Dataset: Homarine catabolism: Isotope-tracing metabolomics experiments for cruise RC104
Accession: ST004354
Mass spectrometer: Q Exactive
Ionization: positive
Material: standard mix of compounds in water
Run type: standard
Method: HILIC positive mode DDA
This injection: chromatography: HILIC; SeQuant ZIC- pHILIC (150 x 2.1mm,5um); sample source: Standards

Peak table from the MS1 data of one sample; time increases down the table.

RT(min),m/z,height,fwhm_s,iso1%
24.31,74.0607,6.8e5,18,-
24.33,94.5462,5.9e4,17,-
24.33,105.0450,3.0e4,29,-
24.52,84.0562,1.6e5,66,6
24.57,94.5463,5.8e4,31,-
24.61,122.9699,3.4e4,58,-
24.63,105.0450,3.9e4,21,-
24.63,236.0709,3.7e4,16,-
24.67,89.1078,1.8e5,101,-
24.71,234.9176,8.7e4,15,-
24.71,268.8931,7.1e4,27,-
24.71,358.8798,4.6e4,17,-
24.74,292.9080,9.2e4,23,-
24.74,168.9460,8.5e4,22,-
24.74,484.8953,3.9e4,24,-
24.76,274.9100,3.3e4,14,-
24.78,125.0709,2.7e4,15,-
24.80,95.0443,6.9e4,341,-
24.87,181.0307,6.3e4,10,-
